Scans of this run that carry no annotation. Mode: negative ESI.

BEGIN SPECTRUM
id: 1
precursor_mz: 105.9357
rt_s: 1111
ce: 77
m/z;int
54.211;1
59.087;1
80.010;1
105.936;100
END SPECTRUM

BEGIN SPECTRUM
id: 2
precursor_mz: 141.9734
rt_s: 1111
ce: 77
m/z;int
57.948;44
60.896;38
60.993;100
66.927;31
70.029;45
84.101;36
110.093;40
116.934;35
END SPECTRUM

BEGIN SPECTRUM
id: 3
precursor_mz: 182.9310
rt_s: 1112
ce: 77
m/z;int
56.995;28
59.985;100
60.993;66
66.097;8
78.959;9
92.067;11
100.041;8
137.906;8
138.941;9
182.931;18
END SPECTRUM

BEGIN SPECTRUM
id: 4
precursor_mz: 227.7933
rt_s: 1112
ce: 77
m/z;int
84.871;3
92.066;5
92.071;3
125.899;100
126.903;5
127.897;84
198.129;2
201.914;3
227.792;5
END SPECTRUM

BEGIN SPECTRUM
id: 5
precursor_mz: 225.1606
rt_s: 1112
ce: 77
m/z;int
81.034;3
83.050;6
123.902;57
125.900;100
127.897;17
134.865;3
225.161;3
END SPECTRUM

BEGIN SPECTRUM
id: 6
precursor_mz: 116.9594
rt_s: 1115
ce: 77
m/z;int
60.993;100
72.970;16
92.066;2
95.986;9
END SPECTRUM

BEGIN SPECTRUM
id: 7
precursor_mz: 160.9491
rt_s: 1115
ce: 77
m/z;int
60.993;100
72.970;22
92.068;2
95.986;9
116.959;4
END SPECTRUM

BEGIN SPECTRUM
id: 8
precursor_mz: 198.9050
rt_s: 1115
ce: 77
m/z;int
59.985;33
60.993;100
72.970;6
95.986;2
116.934;5
154.915;3
198.905;3
END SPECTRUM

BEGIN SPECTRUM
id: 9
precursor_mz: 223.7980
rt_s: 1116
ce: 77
m/z;int
59.985;2
81.035;4
83.050;5
92.069;4
123.902;97
125.900;100
134.865;3
223.798;8
END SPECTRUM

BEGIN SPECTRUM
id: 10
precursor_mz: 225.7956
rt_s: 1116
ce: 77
m/z;int
81.034;4
83.050;9
123.902;23
125.900;100
127.897;25
225.796;5
END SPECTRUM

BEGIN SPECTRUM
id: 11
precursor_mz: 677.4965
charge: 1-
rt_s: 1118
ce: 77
m/z;int
59.985;100
75.882;27
83.050;29
84.990;27
177.893;29
225.238;33
238.860;35
316.118;32
END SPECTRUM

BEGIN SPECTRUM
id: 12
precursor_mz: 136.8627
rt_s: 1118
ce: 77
m/z;int
78.959;1
136.863;100
END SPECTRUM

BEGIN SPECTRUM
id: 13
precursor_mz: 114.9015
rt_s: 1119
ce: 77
m/z;int
60.009;2
71.014;1
78.885;1
92.067;1
96.927;2
97.932;1
114.902;100
END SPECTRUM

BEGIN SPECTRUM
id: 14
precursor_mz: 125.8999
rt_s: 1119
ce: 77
m/z;int
92.066;1
125.900;100
END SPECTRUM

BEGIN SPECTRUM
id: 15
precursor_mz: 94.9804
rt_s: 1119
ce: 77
m/z;int
59.967;4
75.962;5
76.970;100
77.969;5
94.980;33
END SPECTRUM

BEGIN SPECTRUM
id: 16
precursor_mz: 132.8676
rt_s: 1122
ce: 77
m/z;int
64.961;1
90.037;1
92.066;1
108.026;1
132.868;100
END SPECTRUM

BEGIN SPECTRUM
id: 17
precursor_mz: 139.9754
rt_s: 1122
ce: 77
m/z;int
57.934;10
59.985;29
60.993;100
92.065;15
95.985;15
END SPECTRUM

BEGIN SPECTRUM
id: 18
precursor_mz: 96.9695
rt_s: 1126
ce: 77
m/z;int
78.959;20
79.957;100
END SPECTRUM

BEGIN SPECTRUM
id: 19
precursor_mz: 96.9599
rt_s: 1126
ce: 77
m/z;int
78.959;12
79.957;66
96.960;100
END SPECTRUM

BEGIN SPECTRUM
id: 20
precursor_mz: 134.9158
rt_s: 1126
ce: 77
m/z;int
78.959;3
79.957;14
95.952;100
134.916;42
END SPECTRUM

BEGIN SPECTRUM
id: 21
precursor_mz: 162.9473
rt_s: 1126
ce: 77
m/z;int
60.993;100
61.996;8
62.997;8
66.010;6
72.970;5
74.968;14
80.917;2
92.069;3
95.985;4
97.983;10
118.957;4
END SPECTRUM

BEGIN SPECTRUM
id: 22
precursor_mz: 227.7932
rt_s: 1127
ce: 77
m/z;int
59.014;3
61.031;2
87.009;100
92.066;4
102.944;11
103.926;2
125.899;66
126.904;3
127.897;67
136.863;4
142.975;11
166.975;6
186.964;10
210.870;2
227.793;6
END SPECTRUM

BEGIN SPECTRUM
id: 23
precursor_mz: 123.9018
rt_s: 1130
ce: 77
m/z;int
71.896;1
123.902;100
END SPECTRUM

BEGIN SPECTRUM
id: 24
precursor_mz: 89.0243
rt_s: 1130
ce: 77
m/z;int
54.950;1
71.014;3
87.009;3
89.024;100
END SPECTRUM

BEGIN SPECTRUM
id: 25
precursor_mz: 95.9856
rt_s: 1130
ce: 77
m/z;int
76.970;13
78.959;10
79.957;100
END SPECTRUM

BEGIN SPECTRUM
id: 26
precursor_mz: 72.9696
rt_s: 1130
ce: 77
m/z;int
52.637;100
END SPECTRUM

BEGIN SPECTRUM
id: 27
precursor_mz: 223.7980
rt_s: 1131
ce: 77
m/z;int
81.034;3
83.050;5
92.067;3
123.902;100
124.905;2
125.900;92
132.868;2
134.866;2
223.798;7
END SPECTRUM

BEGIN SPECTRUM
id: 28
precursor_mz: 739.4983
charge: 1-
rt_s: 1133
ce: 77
m/z;int
61.988;53
74.982;26
81.034;100
83.050;90
95.952;37
105.060;31
115.157;30
146.073;33
225.160;34
274.882;31
300.222;30
370.703;36
451.327;77
677.489;36
678.487;52
END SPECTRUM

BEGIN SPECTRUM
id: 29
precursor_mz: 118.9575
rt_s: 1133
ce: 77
m/z;int
60.993;100
61.921;3
61.996;12
62.997;9
72.970;4
74.024;2
74.968;13
79.957;9
83.918;2
90.933;2
92.067;4
95.952;58
95.986;3
97.984;9
100.925;3
END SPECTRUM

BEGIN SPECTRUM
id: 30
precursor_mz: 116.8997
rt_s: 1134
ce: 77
m/z;int
60.993;100
72.970;18
95.985;6
99.926;2
116.899;22
END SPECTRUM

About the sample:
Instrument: Thermo Q Exactive Orbitrap
Run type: pooled QC
Method: MS/MS negative mode
Sample: material: Cultured cells; chromatography: HILIC; SeQuant ZIC-pHILIC (150 x 4.2 mm, 5 um)
Data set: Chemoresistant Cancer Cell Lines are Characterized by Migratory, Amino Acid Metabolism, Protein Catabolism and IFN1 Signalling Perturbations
